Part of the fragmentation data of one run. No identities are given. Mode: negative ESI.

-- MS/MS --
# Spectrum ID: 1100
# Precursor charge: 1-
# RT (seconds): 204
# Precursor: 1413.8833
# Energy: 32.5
mass/charge|I
100.0389|25
101.0229|44
113.0229|100
119.0336|14
143.0334|16
161.0443|70
179.0551|14
220.0830|17
221.0654|22
424.1481|18
826.6777|27
988.7347|12
1150.7794|47
1353.8657|97

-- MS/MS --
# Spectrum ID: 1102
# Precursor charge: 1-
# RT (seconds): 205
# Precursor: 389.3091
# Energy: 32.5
mass/charge|I
59.0122|100

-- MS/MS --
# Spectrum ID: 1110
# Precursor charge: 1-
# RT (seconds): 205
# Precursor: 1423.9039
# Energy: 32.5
mass/charge|I
100.0388|36
101.0228|53
113.0230|100
119.0336|16
143.0338|19
161.0439|55
220.0830|23
221.0654|31
331.2647|18
468.8002|14
674.6440|14
836.6896|22
1160.8016|21
1363.8738|89

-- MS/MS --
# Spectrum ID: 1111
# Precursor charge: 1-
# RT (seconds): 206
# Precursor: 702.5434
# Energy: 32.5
mass/charge|I
59.0123|74
60.0155|4
78.9576|6
140.0105|3
227.1913|2
235.2070|4
255.2328|100
255.2601|5
388.3555|11
446.3082|4
464.3106|3
548.0825|2
642.5803|7
686.7635|2

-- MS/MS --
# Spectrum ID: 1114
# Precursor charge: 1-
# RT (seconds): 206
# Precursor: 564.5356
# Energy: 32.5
mass/charge|I
88.9023|23
155.8198|24
156.8821|25
209.7706|27
237.2210|36
263.2377|32
265.2540|43
308.2963|100
564.5407|53

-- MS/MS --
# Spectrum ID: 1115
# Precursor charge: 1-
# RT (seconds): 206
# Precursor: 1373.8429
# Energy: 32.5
mass/charge|I
98.9294|21
143.1838|23
178.9372|20
281.2479|100
282.2525|56

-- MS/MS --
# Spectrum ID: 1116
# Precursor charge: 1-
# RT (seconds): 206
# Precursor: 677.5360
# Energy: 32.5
mass/charge|I
59.0123|100

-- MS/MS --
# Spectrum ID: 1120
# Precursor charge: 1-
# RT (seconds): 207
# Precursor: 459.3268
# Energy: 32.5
mass/charge|I
51.0373|4
64.8909|2
240.9752|3
269.7001|3
371.0726|3
424.0823|3
459.3271|100

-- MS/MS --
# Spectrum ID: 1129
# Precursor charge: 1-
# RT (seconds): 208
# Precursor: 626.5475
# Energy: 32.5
mass/charge|I
59.0123|17
61.9867|100
308.2963|7
566.5510|7

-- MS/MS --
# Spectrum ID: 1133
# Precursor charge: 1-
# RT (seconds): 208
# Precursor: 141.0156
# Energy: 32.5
mass/charge|I
59.0123|100

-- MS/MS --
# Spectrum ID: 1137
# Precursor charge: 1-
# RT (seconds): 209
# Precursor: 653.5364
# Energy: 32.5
mass/charge|I
59.0123|100

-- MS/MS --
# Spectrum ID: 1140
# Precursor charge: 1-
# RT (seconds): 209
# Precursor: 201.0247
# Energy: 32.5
mass/charge|I
59.0123|100
87.0072|7
157.0340|7
201.0247|16

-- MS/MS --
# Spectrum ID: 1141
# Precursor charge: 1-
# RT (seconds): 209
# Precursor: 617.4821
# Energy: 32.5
mass/charge|I
94.8818|8
125.9043|7
221.9159|8
363.1849|86
480.5415|9
531.3724|78
601.4518|100

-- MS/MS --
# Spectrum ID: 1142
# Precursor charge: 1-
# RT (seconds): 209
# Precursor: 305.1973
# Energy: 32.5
mass/charge|I
50.9058|3
59.0123|18
61.0616|3
86.0980|4
107.8822|3
141.0156|19
219.0872|90
227.2743|3
289.1661|53
305.1975|100

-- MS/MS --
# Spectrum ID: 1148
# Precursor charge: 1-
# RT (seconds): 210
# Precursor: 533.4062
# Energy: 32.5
mass/charge|I
59.0122|100
76.0592|3
171.8321|3
190.1582|3
219.0874|18
336.3619|3
387.2757|10
457.3546|10
473.3850|42
519.0289|3

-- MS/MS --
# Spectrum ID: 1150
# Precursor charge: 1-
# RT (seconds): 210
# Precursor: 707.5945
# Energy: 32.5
mass/charge|I
59.0123|11
61.9868|100
390.3687|3
391.3767|3
647.6129|5

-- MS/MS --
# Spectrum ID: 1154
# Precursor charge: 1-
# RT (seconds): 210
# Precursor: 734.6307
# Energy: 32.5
mass/charge|I
89.0229|100

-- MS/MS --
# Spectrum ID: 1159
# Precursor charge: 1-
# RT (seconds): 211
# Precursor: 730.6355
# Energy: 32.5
mass/charge|I
59.0123|100
78.9575|8
83.0235|9
235.2069|15
237.2227|11
255.2336|13
263.2379|9
373.3481|7
390.3730|9
391.3580|7
414.3734|34
416.3893|41
640.6002|8
670.6155|44

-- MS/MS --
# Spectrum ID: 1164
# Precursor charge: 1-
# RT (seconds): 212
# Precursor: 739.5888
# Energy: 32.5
mass/charge|I
59.0123|100
101.8738|2
146.1146|2
214.9299|2
238.2529|2
336.7714|2
419.3739|3
625.7856|2

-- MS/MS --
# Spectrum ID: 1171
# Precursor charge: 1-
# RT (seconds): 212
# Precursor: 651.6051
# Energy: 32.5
mass/charge|I
59.0123|100
63.0445|2
100.0579|2
325.3232|12
350.7982|3
591.5798|13

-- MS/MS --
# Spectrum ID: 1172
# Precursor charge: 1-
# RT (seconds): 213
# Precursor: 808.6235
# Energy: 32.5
mass/charge|I
59.0124|8
78.9575|14
100.9323|10
115.9193|28
116.9198|10
117.9177|9
140.0106|16
158.9745|16
195.9470|7
279.2328|100
281.2487|24
305.2470|10
333.2783|10
361.3112|19

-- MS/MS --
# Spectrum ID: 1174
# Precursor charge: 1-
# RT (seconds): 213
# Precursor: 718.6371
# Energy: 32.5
mass/charge|I
59.0123|100
105.0732|14
239.1965|16
282.2503|16
311.2688|16
333.7050|17
404.3932|20
445.7478|16
604.4055|19
615.0024|14
658.6187|39
698.7759|15

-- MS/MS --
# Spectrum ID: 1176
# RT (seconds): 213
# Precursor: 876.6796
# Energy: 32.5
mass/charge|I
61.9868|52
78.9574|100
80.9618|3
122.9839|3
168.0421|74
169.0457|11
170.0465|5
255.2318|5
799.6675|4
800.6772|2
801.6821|12
802.6851|57

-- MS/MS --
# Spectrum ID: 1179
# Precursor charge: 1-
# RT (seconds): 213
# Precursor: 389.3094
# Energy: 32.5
mass/charge|I
59.0123|100

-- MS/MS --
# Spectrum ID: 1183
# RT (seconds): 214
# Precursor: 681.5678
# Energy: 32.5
mass/charge|I
59.0123|100
60.0157|2
237.2220|6
238.2256|4
263.2379|3
264.2418|3
321.3173|3
322.3195|4
338.3431|3
339.3454|2
340.3305|3
364.3585|11
365.3617|13
621.6024|14

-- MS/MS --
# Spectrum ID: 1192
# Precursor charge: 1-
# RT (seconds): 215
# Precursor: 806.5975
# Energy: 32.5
mass/charge|I
59.0122|6
72.0135|3
97.0645|5
99.9245|3
100.9321|33
115.9192|100
141.0155|6
158.9743|50

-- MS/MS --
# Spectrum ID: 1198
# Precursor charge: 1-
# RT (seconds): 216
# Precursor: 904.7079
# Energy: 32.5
mass/charge|I
78.9574|100
80.9618|10
96.9682|5
168.0421|70
169.0458|8
170.0456|10
255.2329|96
283.2635|5
339.3253|5
367.3579|43
827.6993|12
829.7050|14
830.7124|60
899.4147|5

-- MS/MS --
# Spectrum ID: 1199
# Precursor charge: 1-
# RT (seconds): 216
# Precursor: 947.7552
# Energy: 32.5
mass/charge|I
68.0641|64
166.9105|84
247.1672|81
311.1666|97
402.2726|75
474.0371|84
484.3411|84
581.4439|100

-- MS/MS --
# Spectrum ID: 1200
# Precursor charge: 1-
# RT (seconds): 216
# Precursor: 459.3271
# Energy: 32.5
mass/charge|I
51.0373|4
68.0998|2
113.8790|3
459.3275|100

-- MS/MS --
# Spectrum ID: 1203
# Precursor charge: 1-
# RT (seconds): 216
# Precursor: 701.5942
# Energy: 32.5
mass/charge|I
59.0123|100
196.7908|3
250.1119|3
268.8880|3
387.2759|20
625.5477|5
641.5720|47

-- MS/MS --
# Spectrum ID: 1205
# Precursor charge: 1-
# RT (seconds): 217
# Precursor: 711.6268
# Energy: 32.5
mass/charge|I
59.0123|4
61.9868|100

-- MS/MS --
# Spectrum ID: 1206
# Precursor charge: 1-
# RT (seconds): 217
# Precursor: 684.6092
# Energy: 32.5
mass/charge|I
59.0123|100
61.9866|18
77.9650|6
191.2203|8
237.1966|10
510.4872|8
624.6191|10

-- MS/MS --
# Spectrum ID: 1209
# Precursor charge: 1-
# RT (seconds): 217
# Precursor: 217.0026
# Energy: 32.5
mass/charge|I
59.0122|100
99.9704|3
142.8842|3
168.1209|3
174.9917|44
206.9743|3
217.0025|26

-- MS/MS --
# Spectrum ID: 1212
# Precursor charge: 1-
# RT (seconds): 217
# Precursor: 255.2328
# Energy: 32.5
mass/charge|I
91.5648|2
255.2328|100

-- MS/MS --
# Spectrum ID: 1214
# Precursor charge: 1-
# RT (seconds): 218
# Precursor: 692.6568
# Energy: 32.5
mass/charge|I
59.0123|100

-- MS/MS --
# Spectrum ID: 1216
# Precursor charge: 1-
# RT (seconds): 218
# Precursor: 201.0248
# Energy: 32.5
mass/charge|I
59.0123|100
87.0072|6
157.0343|8
201.0247|19

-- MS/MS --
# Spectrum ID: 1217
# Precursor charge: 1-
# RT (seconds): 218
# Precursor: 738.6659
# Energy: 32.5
mass/charge|I
59.0123|5
61.9868|50
87.0075|5
88.0110|3
89.0229|100
110.0495|3
234.2319|3
255.2344|4
270.8840|3
303.2341|5
430.4272|3
678.4543|4
678.6526|5
699.4213|3

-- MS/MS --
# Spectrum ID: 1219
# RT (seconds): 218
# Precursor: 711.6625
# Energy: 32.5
mass/charge|I
59.0123|21
61.9868|100
350.3493|2
392.3894|5
393.3935|10
651.6481|12

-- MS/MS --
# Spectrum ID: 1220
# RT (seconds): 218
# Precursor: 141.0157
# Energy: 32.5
mass/charge|I
59.0123|100

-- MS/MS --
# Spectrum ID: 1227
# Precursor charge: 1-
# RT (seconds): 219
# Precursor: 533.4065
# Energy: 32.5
mass/charge|I
59.0123|100
219.0871|14
285.2630|3
387.2763|8
457.3539|12
473.3849|54

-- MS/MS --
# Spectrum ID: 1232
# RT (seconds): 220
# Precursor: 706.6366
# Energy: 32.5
mass/charge|I
59.0123|100
61.9866|7
165.8273|6
177.1547|5
195.8827|5
196.1662|5
237.2222|8
263.2380|9
314.7770|5
347.3343|7
390.3758|36
553.6470|5
575.7463|7
646.6157|22

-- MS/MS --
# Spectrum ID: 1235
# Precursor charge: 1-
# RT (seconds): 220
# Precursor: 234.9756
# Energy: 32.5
mass/charge|I
59.0123|100
148.9371|3
165.0271|2
207.9520|6

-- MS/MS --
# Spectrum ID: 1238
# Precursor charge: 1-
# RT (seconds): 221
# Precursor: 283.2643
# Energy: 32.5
mass/charge|I
223.0295|1
283.2643|100

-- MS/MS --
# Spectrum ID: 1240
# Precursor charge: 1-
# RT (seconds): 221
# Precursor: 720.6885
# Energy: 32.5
mass/charge|I
58.6739|4
59.0123|100
64.5984|4
64.9908|4
65.5287|4
66.1087|4
91.5661|27
664.2679|6

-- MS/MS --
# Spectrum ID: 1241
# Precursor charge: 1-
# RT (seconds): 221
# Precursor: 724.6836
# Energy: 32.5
mass/charge|I
54.0819|19
59.0123|100
67.9497|18
89.0229|48
363.3631|30
406.4053|52
410.6748|21
447.5499|24
664.6644|40

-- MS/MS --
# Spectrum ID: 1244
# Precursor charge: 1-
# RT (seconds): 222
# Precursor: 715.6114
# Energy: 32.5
mass/charge|I
59.0123|100
168.1174|3
217.2690|3
258.9751|3
403.0914|3

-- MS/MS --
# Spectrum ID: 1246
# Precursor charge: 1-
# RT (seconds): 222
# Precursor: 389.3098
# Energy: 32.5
mass/charge|I
59.0123|100

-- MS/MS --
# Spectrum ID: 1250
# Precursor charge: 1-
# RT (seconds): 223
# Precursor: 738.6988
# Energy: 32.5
mass/charge|I
59.0123|100
227.2308|11
239.2388|11
255.2328|19
259.7924|10
303.2333|15
377.3794|19
405.9754|12
420.4217|46
432.1334|11
448.1567|10
646.6497|11
662.3758|13
678.6789|79

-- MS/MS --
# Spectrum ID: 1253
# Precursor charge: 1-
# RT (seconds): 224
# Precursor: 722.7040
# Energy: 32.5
mass/charge|I
59.0123|100
76.0001|3
82.1055|4
186.9835|3
193.8465|3
271.2418|3
303.2319|5

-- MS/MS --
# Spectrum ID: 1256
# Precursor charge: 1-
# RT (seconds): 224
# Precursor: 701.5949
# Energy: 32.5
mass/charge|I
59.0123|100
281.2484|3
345.2452|3
387.2756|22
389.9721|3
625.5407|8
641.5737|56
655.0582|3

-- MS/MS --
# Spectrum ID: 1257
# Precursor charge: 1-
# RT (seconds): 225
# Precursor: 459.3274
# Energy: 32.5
mass/charge|I
51.0374|5
59.9184|2
154.9726|3
459.3270|100

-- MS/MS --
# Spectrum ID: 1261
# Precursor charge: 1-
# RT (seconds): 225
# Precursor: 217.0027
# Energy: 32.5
mass/charge|I
55.9146|2
55.9965|2
59.0123|100
61.9867|11
91.0828|2
91.0885|2
132.9810|3
160.1760|3
170.8863|6
174.9915|41
175.8673|2
217.0022|26

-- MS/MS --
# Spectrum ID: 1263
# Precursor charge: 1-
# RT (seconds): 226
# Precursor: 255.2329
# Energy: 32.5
mass/charge|I
255.1766|1
255.2327|100
255.2877|1

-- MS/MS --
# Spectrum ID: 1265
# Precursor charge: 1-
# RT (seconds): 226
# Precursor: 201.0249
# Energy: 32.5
mass/charge|I
59.0122|100
87.0071|11
113.0595|4
157.0344|9
159.0134|3
201.0246|20

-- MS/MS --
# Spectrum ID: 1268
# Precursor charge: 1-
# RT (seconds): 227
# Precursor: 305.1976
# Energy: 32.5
mass/charge|I
59.0122|31
137.0880|5
141.0155|23
186.2406|5
219.0872|99
289.1659|57
305.1969|100

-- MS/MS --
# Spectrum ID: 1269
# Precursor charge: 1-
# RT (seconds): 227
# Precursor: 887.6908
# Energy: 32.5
mass/charge|I
78.9574|100
169.8942|34
214.7823|35
241.0607|33
684.1710|40

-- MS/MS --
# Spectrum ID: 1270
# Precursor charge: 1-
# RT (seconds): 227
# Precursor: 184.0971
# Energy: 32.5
mass/charge|I
87.0072|33
148.0756|16
166.0864|43
184.0970|100

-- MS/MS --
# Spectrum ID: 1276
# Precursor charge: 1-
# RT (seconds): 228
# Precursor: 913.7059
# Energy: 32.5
mass/charge|I
161.8628|96
171.8694|83
284.2306|91
536.2492|92
795.4822|100

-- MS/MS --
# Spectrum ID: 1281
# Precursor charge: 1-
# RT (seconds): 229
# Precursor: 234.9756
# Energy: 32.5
mass/charge|I
59.0123|100
148.9382|3
175.9616|3
207.9518|7
234.9753|2

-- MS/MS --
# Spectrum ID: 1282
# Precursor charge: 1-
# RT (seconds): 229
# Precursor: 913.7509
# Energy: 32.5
mass/charge|I
72.2536|74
91.5686|79
97.6631|83
108.7674|91
121.2628|92
143.9892|94
196.8495|100
233.3219|79

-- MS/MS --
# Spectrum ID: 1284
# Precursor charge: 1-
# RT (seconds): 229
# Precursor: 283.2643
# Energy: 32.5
mass/charge|I
59.0122|1
283.2642|100

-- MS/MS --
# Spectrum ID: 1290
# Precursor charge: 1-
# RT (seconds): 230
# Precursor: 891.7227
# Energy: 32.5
mass/charge|I
64.0641|88
82.9855|75
91.9454|73
111.1257|94
119.0705|75
318.2955|81
373.2240|77
406.3736|82
798.7286|100

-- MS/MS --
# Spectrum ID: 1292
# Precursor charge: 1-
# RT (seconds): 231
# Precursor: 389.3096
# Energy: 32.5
mass/charge|I
59.0122|100

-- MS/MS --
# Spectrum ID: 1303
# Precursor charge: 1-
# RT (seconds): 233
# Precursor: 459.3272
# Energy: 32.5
mass/charge|I
51.0374|5
59.0123|4
73.0889|3
78.0991|3
89.9417|3
117.0046|4
171.8009|4
321.9992|4
383.2615|4
459.3271|100

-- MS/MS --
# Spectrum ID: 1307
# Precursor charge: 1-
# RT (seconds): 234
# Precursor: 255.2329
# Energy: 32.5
mass/charge|I
255.2327|100
255.2877|1

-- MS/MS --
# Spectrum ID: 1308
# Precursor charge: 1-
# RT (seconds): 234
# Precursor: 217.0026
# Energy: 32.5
mass/charge|I
59.0122|100
61.9867|10
170.8863|5
174.9914|44
203.2565|2
217.0025|25

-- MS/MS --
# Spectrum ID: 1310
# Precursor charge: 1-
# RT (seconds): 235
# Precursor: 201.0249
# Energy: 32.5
mass/charge|I
59.0123|100
87.0073|13
113.0593|4
157.0345|9
159.0140|4
201.0249|23

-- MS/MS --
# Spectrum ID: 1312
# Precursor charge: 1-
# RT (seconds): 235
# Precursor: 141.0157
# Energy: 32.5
mass/charge|I
59.0122|100

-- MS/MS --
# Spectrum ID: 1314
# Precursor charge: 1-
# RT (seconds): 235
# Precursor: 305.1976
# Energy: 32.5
mass/charge|I
56.9871|4
59.0124|26
141.0155|10
219.0873|100
289.1666|53
305.1969|89

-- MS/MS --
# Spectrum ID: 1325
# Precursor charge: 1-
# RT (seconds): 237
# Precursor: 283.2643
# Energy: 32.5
mass/charge|I
283.1389|1
283.2642|100

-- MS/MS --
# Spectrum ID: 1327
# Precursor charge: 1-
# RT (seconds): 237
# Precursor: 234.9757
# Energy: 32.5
mass/charge|I
59.0123|100
102.9322|2
148.9374|2
207.9514|6

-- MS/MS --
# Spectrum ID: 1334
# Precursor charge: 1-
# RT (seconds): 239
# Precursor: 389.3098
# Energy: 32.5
mass/charge|I
59.0123|100

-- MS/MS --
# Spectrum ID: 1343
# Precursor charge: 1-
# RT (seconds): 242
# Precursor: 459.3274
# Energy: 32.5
mass/charge|I
51.0373|4
59.0121|2
68.9183|2
293.2389|2
355.3005|2
459.3266|100

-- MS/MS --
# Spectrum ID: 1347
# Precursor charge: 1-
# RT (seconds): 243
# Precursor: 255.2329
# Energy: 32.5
mass/charge|I
255.2327|100
255.2878|1

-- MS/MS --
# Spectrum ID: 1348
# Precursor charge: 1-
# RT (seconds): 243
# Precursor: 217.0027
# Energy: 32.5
mass/charge|I
59.0122|100
61.9867|12
85.0344|3
132.9805|5
151.0549|3
170.8862|8
174.9914|43
217.0022|28

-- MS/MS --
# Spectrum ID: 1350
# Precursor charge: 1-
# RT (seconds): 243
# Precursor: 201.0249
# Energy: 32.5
mass/charge|I
59.0123|100
87.0072|9
99.9242|2
113.0593|3
157.0341|8
159.0139|3
201.0249|20

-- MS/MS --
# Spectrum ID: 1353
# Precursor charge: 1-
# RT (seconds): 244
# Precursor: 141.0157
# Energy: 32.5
mass/charge|I
59.0122|100

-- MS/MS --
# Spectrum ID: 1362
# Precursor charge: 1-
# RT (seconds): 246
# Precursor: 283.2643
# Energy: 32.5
mass/charge|I
283.1405|1
283.2642|100

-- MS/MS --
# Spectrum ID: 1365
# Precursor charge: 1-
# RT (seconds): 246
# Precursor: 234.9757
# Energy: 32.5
mass/charge|I
59.0123|100
207.9517|4

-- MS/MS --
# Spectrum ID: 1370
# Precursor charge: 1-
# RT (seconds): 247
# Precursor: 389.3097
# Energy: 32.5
mass/charge|I
59.0123|100

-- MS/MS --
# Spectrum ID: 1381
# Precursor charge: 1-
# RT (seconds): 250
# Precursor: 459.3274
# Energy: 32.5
mass/charge|I
51.0373|5
168.9947|2
193.0755|2
274.2404|2
307.1434|2
459.3270|100

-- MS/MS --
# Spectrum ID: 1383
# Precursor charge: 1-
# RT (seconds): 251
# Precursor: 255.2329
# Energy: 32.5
mass/charge|I
255.2327|100
255.2879|1

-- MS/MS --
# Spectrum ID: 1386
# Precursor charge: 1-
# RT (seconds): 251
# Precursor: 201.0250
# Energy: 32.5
mass/charge|I
59.0123|100
87.0072|11
113.0595|4
157.0344|9
159.0137|3
201.0247|21

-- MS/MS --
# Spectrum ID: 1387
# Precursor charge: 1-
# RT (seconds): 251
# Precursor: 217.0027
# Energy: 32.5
mass/charge|I
59.0122|100
61.9867|11
153.8917|2
170.8866|7
174.9918|37
175.0288|3
217.0016|21

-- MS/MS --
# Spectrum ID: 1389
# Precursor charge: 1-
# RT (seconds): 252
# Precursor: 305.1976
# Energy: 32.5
mass/charge|I
54.8958|4
59.0123|40
107.0711|5
141.0155|27
158.9542|4
219.0870|100
289.1659|70
305.1969|98

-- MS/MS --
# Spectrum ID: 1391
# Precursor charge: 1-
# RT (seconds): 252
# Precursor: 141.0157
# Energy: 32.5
mass/charge|I
59.0123|100

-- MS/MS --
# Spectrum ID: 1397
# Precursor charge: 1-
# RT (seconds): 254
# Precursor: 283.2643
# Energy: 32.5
mass/charge|I
283.1382|1
283.2641|100

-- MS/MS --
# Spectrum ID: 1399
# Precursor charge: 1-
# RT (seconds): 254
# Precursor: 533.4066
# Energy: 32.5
mass/charge|I
59.0122|100
110.9738|3
219.0867|14
232.0660|3
256.0016|3
273.8117|4
324.2032|3
387.2762|6
448.7190|3
456.1714|3
457.3545|10
467.7645|3
473.3851|51

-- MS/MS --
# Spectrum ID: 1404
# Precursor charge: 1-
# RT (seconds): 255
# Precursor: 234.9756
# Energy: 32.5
mass/charge|I
59.0123|100
148.9380|2
207.9518|5

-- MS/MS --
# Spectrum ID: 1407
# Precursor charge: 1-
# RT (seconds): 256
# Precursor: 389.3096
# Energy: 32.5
mass/charge|I
59.0122|100

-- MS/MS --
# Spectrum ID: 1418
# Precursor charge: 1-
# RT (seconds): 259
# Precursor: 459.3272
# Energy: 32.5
mass/charge|I
51.0374|5
112.1472|2
348.3620|3
459.3268|100

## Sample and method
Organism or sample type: Homo sapiens
Acquired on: Thermo Q Exactive Orbitrap
Material: whole blood
Extract: methanol
Clinical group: maple syrup urine disease
Method: reversed-phase C18, negative mode
This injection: chromatography: Reversed phase; Phenomenex Kinetex C18 (30 x 2.1mm,1.7um); disease state: MSUD
Data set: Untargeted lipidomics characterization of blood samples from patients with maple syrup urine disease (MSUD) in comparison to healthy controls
